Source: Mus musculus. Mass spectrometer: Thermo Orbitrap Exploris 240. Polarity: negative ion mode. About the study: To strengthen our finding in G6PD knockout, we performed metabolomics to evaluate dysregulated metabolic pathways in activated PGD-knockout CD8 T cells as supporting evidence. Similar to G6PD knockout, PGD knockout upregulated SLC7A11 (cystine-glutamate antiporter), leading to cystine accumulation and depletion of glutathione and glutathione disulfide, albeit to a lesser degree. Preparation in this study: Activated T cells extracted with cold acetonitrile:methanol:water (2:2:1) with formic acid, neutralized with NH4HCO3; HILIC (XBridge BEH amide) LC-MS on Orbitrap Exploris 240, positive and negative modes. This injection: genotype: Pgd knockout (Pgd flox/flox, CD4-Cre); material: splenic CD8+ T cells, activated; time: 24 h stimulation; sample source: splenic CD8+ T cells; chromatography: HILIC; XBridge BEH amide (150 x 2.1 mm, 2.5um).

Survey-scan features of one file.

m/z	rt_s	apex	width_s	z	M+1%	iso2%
574.994	949	9.2e6	27	1	13	-
470.032	949	5.0e6	22	1	23	3
821.004	949	3.4e6	20	1	23	-
627.976	949	2.5e6	25	2	40	-
586.974	949	2.4e6	25	-	-	-
127.001	949	2.3e6	6	-	-	-
762.962	949	2.3e6	27	1	21	6
844.965	949	1.9e6	24	1	26	7
615.996	949	1.8e6	22	2	42	-
389.029	949	1.7e6	22	-	-	-
545.972	949	1.5e6	28	-	-	-
364.959	949	1.5e6	28	-	-	-
428.021	949	1.1e6	31	-	-	-
647.972	949	1.0e6	26	-	-	-
721.960	949	9.5e5	24	2	55	-
202.079	950	1.4e6	29	1	12	-
411.990	950	1.1e6	35	-	-	-
504.971	950	9.7e5	32	-	-	-
227.691	950	9.6e5	5	-	-	-
141.021	951	2.7e6	9	-	-	-
639.957	951	9.4e5	27	2	42	-
99.006	952	1.1e7	12	-	-	-
598.955	953	1.6e6	36	-	-	-
516.951	953	1.2e6	6	1	12	-
446.963	953	8.7e5	28	-	-	-
328.985	954	6.7e6	41	-	-	-
96.970	954	3.5e6	10	-	-	-
368.975	954	2.6e6	8	1	9	-
450.979	954	2.4e6	39	-	-	-
282.958	954	1.9e6	25	1	5	-
434.948	954	1.0e6	6	-	-	-
141.017	955	1.5e8	4	-	-	-
99.006	955	1.0e7	3	-	-	-
246.981	955	8.0e6	45	1	4	1
286.974	955	2.5e6	6	1	4	-
260.976	955	1.2e6	23	1	4	-
352.944	955	1.1e6	5	1	6	-
99.006	956	8.3e6	4	-	-	-
204.971	956	2.5e6	6	1	3	-
178.973	956	2.3e6	17	1	2	-
